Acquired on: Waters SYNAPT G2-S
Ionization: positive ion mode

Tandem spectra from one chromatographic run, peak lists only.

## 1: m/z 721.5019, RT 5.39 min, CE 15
616.464	100
256.188	40
236.109	35
154.858	32
626.144	32
160.903	31
649.331	26
501.240	25
683.846	24
176.877	23
432.817	23
537.351	23
448.992	22
400.264	21
371.318	21
670.434	21
721.504	20
450.353	19
326.963	19
700.328	18
152.107	17
531.617	17

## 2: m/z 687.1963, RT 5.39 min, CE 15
343.018	100
341.019	69
344.011	55
344.019	43
342.019	38
222.085	35
429.087	33
268.993	32
281.054	26
343.007	26
433.086	26
283.047	24
112.895	23
282.042	23
269.000	21
326.985	21
342.008	21
431.087	20
209.030	19
355.072	19
251.971	18
221.084	18

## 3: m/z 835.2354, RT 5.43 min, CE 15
221.084	100
356.069	87
281.047	85
355.066	61
283.048	61
357.067	59
282.051	34
147.066	32
355.075	29
209.027	29
266.998	27
835.227	23
222.087	23
207.034	22
358.065	20
281.060	18
328.963	17
415.685	17
341.019	17
348.065	16
284.061	16
223.080	15

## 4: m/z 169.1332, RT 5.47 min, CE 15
129.113	100
157.042	94
169.136	86
151.126	74
124.111	63
130.935	63
156.079	51
155.088	49
137.083	46
138.081	46

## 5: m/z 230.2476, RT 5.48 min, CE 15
171.081	100
172.076	77
172.148	72
148.089	64
158.057	59
117.058	54
161.097	51
172.116	49
190.097	49
216.163	49
217.177	48
147.058	46
144.081	46
148.083	45
126.129	44
135.069	44
152.062	44
142.926	44
216.120	41
217.170	39
118.923	38
186.106	38

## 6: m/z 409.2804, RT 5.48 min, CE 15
268.264	100
248.205	90
176.108	84
183.122	78
327.072	64
157.118	60
256.153	48
110.106	46
144.930	46
114.949	44
128.060	44
139.086	44
259.154	44
275.223	44
351.301	44
378.283	44
381.201	44
224.076	42
290.070	40
323.177	40
352.124	40
392.263	40

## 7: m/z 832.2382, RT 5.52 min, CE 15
355.070	100
281.050	67
221.084	62
266.999	56
356.070	38
341.016	33
357.066	23
282.052	21
207.033	21
222.085	18
832.240	16
415.038	12
283.050	11
400.984	11
147.064	11
429.087	11
147.068	10
415.028	9
430.086	9
343.015	9
326.967	9
342.020	8

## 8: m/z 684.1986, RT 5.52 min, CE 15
341.016	100
221.084	47
429.089	43
355.070	41
342.019	35
207.033	34
281.050	32
266.998	31
147.066	23
684.203	22
400.981	21
343.013	17
430.084	13
208.033	13
356.069	11
149.047	9
324.986	9
148.068	7
359.030	7
209.026	7
401.982	7
282.053	6

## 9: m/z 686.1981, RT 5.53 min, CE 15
341.017	100
342.018	87
221.083	57
343.018	57
431.084	55
429.091	42
208.032	33
267.000	30
281.054	30
324.987	27
355.068	24
344.016	24
356.073	21
209.029	20
147.063	19
282.053	18
356.064	18
430.091	18
281.048	17
267.995	16
223.065	16
207.034	15

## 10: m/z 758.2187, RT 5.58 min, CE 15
281.050	100
341.018	47
282.051	33
147.066	33
221.084	25
355.069	16
326.966	15
503.105	15
283.051	15
207.035	15
415.033	14
342.018	13
758.217	13
343.013	13
429.093	12
356.068	10
266.999	7
149.044	6
430.084	6
327.968	6
265.022	6
208.033	5

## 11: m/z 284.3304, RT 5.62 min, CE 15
284.332	100
196.975	8
250.963	7
149.100	7
110.062	7
111.081	6
210.188	5
123.054	5
214.255	5
123.087	4
118.068	4
134.117	4
217.077	4
102.056	4
225.117	4
267.991	4
199.128	4
228.174	4
233.192	4
267.009	4
102.090	3
172.113	3

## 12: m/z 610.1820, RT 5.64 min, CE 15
355.068	100
281.050	56
266.999	53
221.084	39
147.064	20
357.067	17
400.984	15
356.074	14
356.065	12
341.728	12
415.038	9
369.909	9
267.999	8
149.042	8
535.254	7
112.899	7
384.948	7
428.311	7
610.181	7
508.935	7
498.231	6
596.196	6

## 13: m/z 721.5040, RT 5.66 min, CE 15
721.500	100
300.033	64
625.431	58
187.110	51
556.441	49
273.770	48
370.856	45
686.783	38
686.403	37
112.893	37
209.147	35
686.529	34
382.462	33
696.394	33
133.086	30
328.051	30
258.283	27
302.746	26
425.324	26
215.099	25
570.678	25
412.276	24

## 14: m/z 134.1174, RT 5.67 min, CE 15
134.117	100
107.073	37

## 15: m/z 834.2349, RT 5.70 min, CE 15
355.068	100
281.050	93
221.084	74
357.066	46
356.071	45
267.002	42
283.048	30
282.051	29
222.087	29
147.066	28
834.235	22
207.032	19
223.082	18
266.994	18
358.073	17
268.994	17
222.082	15
326.967	15
341.018	14
342.014	14
429.088	14
284.051	11

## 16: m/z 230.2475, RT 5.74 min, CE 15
230.246	100
122.089	32
212.240	29
149.068	26
176.101	24
206.192	21
146.095	14
173.092	14
117.068	14
135.091	14
212.233	5

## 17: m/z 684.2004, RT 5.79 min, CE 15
341.017	100
429.086	64
207.032	62
221.083	45
266.997	36
342.020	35
147.066	33
355.072	32
281.050	29
355.064	19
343.014	15
324.986	15
208.033	15
430.081	15
431.083	14
430.090	14
356.073	14
684.204	14
267.995	12
400.978	11
325.989	9
223.081	9

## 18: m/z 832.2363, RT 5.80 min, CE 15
355.069	100
221.083	60
281.049	58
341.015	33
356.070	32
266.999	27
415.033	17
207.032	15
221.088	15
147.068	14
832.235	13
282.055	13
147.064	10
429.086	8
222.084	7
400.979	6
268.996	6
416.036	6
327.968	6
342.021	5
265.020	5
295.100	5

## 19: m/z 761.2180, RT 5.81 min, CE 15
281.051	100
282.050	51
147.066	43
221.086	36
343.012	36
283.052	35
326.965	32
341.018	30
327.980	29
222.084	25
761.211	25
284.044	25
207.036	22
328.963	19
602.539	17
149.046	17
283.042	16
207.030	16
301.056	15
424.011	14
150.047	14
149.064	13

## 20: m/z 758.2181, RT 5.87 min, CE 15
281.051	100
341.016	36
282.052	30
147.066	20
355.068	18
221.085	16
342.018	16
503.104	14
207.031	12
267.000	11
326.963	9
283.048	8
343.015	8
429.081	8
415.037	7
328.961	7
149.046	7
326.970	7
356.070	7
758.215	6
221.079	6
222.085	6

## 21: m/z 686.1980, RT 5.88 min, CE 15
341.018	100
343.013	78
342.021	60
207.033	51
430.087	47
431.081	44
147.066	35
221.082	33
266.997	30
208.030	29
223.082	27
282.054	27
686.189	23
429.082	22
432.088	22
356.065	22
402.983	21
355.074	20
355.063	19
326.983	18
281.057	18
283.047	17

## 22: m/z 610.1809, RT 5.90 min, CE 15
355.068	100
281.050	50
221.084	44
266.994	36
571.212	28
356.071	24
282.048	19
221.080	17
357.066	17
267.003	17
400.981	16
268.001	14
356.063	14
596.199	13
572.205	13
483.104	12
268.995	11
186.943	11
207.028	11
457.117	9
571.222	9
311.300	9

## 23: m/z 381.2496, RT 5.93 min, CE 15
240.230	100
381.246	75
240.240	52
241.236	48
344.267	45
270.173	41
324.773	39
275.154	35
341.022	34
326.979	33
191.129	32
226.163	32
212.104	31
256.146	31
293.201	31
214.113	29
115.090	26
172.171	26
177.209	24
178.080	23
338.301	23
324.989	21

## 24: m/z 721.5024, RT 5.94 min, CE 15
721.501	100
678.577	89
488.655	79
212.845	74
446.346	64
683.836	64
536.367	61
407.315	58
241.727	57
549.258	56
593.659	56
658.526	54
680.666	52
675.862	50
683.926	50
291.230	49
706.689	49
707.503	47
179.125	45
636.630	45
107.085	44
292.761	44

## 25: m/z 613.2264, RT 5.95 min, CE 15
613.228	100
571.204	10
268.999	5
573.208	5
195.052	5
221.084	5
328.019	4
598.194	4
537.154	4
555.188	4
221.030	4
596.200	4
355.025	3
465.099	3
271.004	3
358.068	3
355.891	3
356.075	3
422.097	3
593.394	3
554.186	3
508.135	3

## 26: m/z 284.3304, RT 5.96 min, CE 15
284.330	100
268.979	6
228.094	5
250.963	5
235.124	4
226.214	3
149.095	3
142.076	3
125.040	3
165.126	3
173.041	3
166.083	3
226.145	3
240.204	3
253.945	2
208.968	2
267.231	2
100.113	2
208.986	2
268.146	2
154.137	2
197.128	2

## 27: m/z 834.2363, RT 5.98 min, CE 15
355.070	100
281.051	54
221.083	53
282.050	39
357.065	34
266.997	31
356.072	29
356.064	27
341.019	26
222.087	26
147.066	16
207.030	16
342.018	16
283.045	16
834.231	12
326.966	12
357.075	12
267.996	11
400.981	10
343.008	9
343.020	8
415.030	8

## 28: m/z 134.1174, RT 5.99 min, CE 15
125.745	100
134.120	75
134.115	39

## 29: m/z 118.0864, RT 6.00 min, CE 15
118.087	100
103.051	27
101.180	14

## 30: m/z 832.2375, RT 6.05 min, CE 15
355.069	100
281.050	78
356.071	40
221.083	39
266.998	25
341.018	23
357.066	23
147.066	21
207.031	18
282.051	16
832.226	12
400.984	11
832.246	10
283.049	9
268.000	8
429.086	8
223.081	8
326.967	8
222.084	7
430.088	7
401.988	7
326.957	5

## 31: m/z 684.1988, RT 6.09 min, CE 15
341.018	100
221.085	55
429.084	39
342.018	29
207.032	28
355.071	21
355.063	21
429.095	20
430.084	17
267.001	15
343.019	13
281.048	12
684.204	11
356.065	11
283.048	11
266.993	10
282.049	9
430.099	8
400.983	8
356.072	8
324.983	7
149.046	7

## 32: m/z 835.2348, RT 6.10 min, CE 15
357.070	100
355.069	71
281.051	63
356.065	60
221.084	47
282.049	44
356.072	40
835.224	35
283.047	35
266.997	35
222.084	24
267.998	23
207.033	20
268.991	19
342.020	19
505.104	18
416.034	18
695.329	17
328.964	17
283.042	15
430.089	15
792.255	15

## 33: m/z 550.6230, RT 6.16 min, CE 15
550.630	100
550.619	74
247.071	21
298.343	18
265.089	17
291.065	11
219.075	9
509.301	8
263.072	7
509.277	7
201.071	6
266.096	6
220.085	5
318.928	5
509.285	5
265.079	5
495.121	5
455.008	4
263.063	4
282.895	4
408.159	4
536.278	4

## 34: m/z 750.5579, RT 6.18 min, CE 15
750.559	100
170.049	14
553.810	5
692.142	4
292.692	4
297.245	4
493.868	4
735.929	4
389.917	3
393.387	3
417.191	3
689.279	3
600.251	3
641.123	3
330.223	3
469.674	3
546.013	3
319.658	3
731.626	3
211.222	3
498.451	3
382.353	3

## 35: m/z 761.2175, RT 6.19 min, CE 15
281.050	100
283.049	77
282.050	72
221.084	31
147.066	26
343.015	25
109.969	25
761.214	24
342.011	22
222.085	20
207.033	18
341.022	17
626.403	16
328.964	16
209.030	14
429.080	13
432.095	13
198.113	12
364.034	12
268.992	12
326.971	11
644.642	11

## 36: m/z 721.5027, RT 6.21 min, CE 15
221.086	100
383.241	95
593.370	86
721.505	85
611.130	82
622.283	70
312.821	52
445.288	50
119.089	47
341.014	47
630.112	45
241.208	42
547.496	42
696.385	39
134.090	38
209.153	38
207.213	36
433.674	36
706.690	36
384.240	35
524.259	35
536.658	35

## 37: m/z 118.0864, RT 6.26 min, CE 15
102.090	100
101.111	83
104.924	83
113.869	42

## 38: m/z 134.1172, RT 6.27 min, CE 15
134.116	100
123.066	17
132.157	14

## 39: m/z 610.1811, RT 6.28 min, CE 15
355.068	100
266.997	44
221.082	42
281.048	18
148.066	16
281.053	14
147.068	13
400.973	12
326.960	11
147.062	11
358.067	10
483.099	10
267.999	9
552.503	9
457.136	9
283.053	9
571.202	8
603.652	8
400.989	8
457.122	8
400.981	8
356.072	8

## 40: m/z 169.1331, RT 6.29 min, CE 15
151.084	100
151.189	73
151.126	63
122.066	54
158.082	46
121.833	41

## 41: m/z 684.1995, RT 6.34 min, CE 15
341.018	100
221.086	43
429.086	41
207.031	38
355.069	32
147.066	30
281.050	29
266.997	20
343.010	19
342.020	18
431.087	17
342.011	16
356.068	13
343.023	13
430.091	12
684.199	11
324.983	11
400.985	11
222.087	10
357.064	8
267.998	8
283.055	7

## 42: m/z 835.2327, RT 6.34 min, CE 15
221.086	100
281.051	94
357.063	81
355.066	69
356.066	40
355.078	35
283.053	31
222.087	29
517.078	29
358.067	28
809.596	28
328.963	27
283.043	26
268.996	25
282.053	25
343.018	25
415.032	24
431.082	21
341.017	21
326.961	19
832.381	19
835.238	18

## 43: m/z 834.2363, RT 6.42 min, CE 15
281.051	100
221.085	85
356.070	81
357.068	69
355.069	62
341.018	51
282.050	36
266.997	35
207.029	26
343.015	25
283.046	23
222.085	23
267.995	22
431.087	21
147.066	21
834.247	14
417.036	13
283.041	12
326.962	12
810.599	12
324.987	11
578.130	10

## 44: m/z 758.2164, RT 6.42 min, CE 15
281.051	100
282.052	27
341.013	23
221.085	20
147.066	17
415.033	15
355.067	14
341.022	13
342.017	12
429.085	11
283.049	9
326.967	8
207.034	7
266.999	7
503.105	6
343.019	6
326.960	5
504.106	5
148.066	5
758.216	4
149.045	4
416.039	4

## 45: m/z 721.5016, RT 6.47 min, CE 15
356.768	100
307.269	66
346.236	64
678.803	63
321.258	51
671.639	51
143.037	49
383.410	45
483.375	45
515.371	45
694.543	45
476.400	43
693.471	42
311.317	39
683.646	39
151.095	37
473.183	37
597.284	37
665.290	37
219.123	36
403.181	36
522.625	34

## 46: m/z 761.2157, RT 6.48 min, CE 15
281.051	100
283.048	96
341.020	54
223.082	40
357.062	32
328.964	32
342.013	31
208.035	30
147.064	29
282.053	26
415.035	25
284.049	24
343.010	22
221.080	22
356.065	21
413.693	21
505.106	20
184.073	20
121.103	19
207.033	18
506.109	18
221.085	17

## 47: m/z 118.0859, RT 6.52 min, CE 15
118.087	100
109.166	32

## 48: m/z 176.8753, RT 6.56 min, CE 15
144.082	100
102.036	96
135.104	80
164.073	66
160.069	53
154.066	48
136.077	45
161.098	45
160.078	43
135.017	40
136.023	40

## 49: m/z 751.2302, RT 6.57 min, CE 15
616.958	100
686.895	100
286.052	74
177.060	62
642.420	60
283.260	51
664.912	51
193.190	49
567.197	49
607.378	49
617.389	46
667.716	46
701.384	46
376.232	45
479.405	45
557.642	43
144.099	40
322.132	37
382.255	37
454.392	37
117.094	35
488.753	35

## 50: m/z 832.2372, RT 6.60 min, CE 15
355.070	100
281.050	84
221.084	51
356.070	44
266.999	39
341.017	30
207.031	26
282.050	26
832.232	15
357.070	12
429.088	12
268.000	10
283.044	9
147.064	9
400.988	9
832.245	8
222.088	7
342.018	7
415.038	6
225.045	6
829.764	6
503.097	6

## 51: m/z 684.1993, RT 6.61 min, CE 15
341.018	100
221.083	60
429.085	57
207.033	43
355.069	38
342.017	30
267.000	29
147.066	25
324.984	22
281.051	18
343.017	18
225.045	17
430.086	12
356.062	12
356.071	11
517.026	10
400.987	9
266.994	9
431.078	9
267.996	9
684.208	8
325.984	7

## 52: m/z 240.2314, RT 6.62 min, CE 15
240.231	100
118.054	33
133.074	32
169.079	32
192.002	30
197.164	27
158.943	26
150.128	24
144.928	23
149.058	23
181.168	21
140.176	20
153.102	20
164.086	19
183.111	18
199.136	18
111.093	17
138.091	17

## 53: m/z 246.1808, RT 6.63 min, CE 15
207.037	100
137.107	81
121.087	56
145.075	56
173.095	48
136.068	46
160.096	44
177.104	44
112.896	43
178.112	43
183.154	43
191.021	43
137.049	41
180.981	41
186.092	41
174.077	40
209.149	37
187.126	33
121.076	31
192.977	30
217.136	30
174.072	28

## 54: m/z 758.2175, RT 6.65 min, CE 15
281.050	100
341.016	32
282.050	24
221.082	19
207.032	16
355.069	16
415.035	12
147.066	12
342.018	11
503.101	11
327.966	11
283.047	10
266.997	10
343.016	9
758.220	9
429.092	8
326.966	7
431.089	6
149.045	6
326.960	5
505.103	5
283.055	5

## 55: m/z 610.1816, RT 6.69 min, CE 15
266.998	100
355.067	62
221.085	57
281.049	41
356.068	25
222.083	23
400.980	20
355.058	20
281.057	18
250.968	18
356.076	17
341.017	16
283.044	16
283.262	15
496.266	14
355.078	13
191.983	13
267.992	12
147.066	12
402.975	11
266.088	10
298.050	10

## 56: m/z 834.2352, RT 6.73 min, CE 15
355.069	100
281.051	92
356.069	91
221.084	66
282.052	43
357.074	41
341.018	31
207.034	27
147.067	25
342.018	24
358.066	24
357.065	19
222.079	18
266.998	18
283.042	16
834.225	16
504.108	16
834.243	16
624.387	16
326.964	15
687.091	15
222.087	14

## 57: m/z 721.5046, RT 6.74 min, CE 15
311.205	100
112.897	72
214.747	63
468.827	58
459.274	50
646.922	49
176.127	42
523.530	42
721.501	37
500.126	34
519.502	34
567.494	34
579.440	34
546.901	33
701.360	33
216.859	32
281.047	32
133.854	31
182.153	30
508.507	30
686.017	30
363.171	29

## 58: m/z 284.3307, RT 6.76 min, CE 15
284.331	100
190.141	16
100.074	12
228.155	12
110.068	11
204.174	9
136.109	8
163.086	8
210.097	7
241.241	7
167.124	7
174.112	7
242.099	6
132.077	6
161.110	6
201.061	6
239.185	6
238.216	6
171.144	5
112.113	5
128.059	5
174.106	5

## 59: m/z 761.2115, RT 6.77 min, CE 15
281.051	100
283.050	95
282.051	84
341.019	46
147.066	40
281.044	30
431.084	29
223.082	27
208.032	27
506.107	27
221.084	26
355.069	26
207.034	26
356.075	22
284.052	19
268.001	18
149.045	18
477.012	17
357.068	17
416.033	15
429.086	15
447.100	15

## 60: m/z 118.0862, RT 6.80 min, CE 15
118.088	100
111.491	89
104.009	78
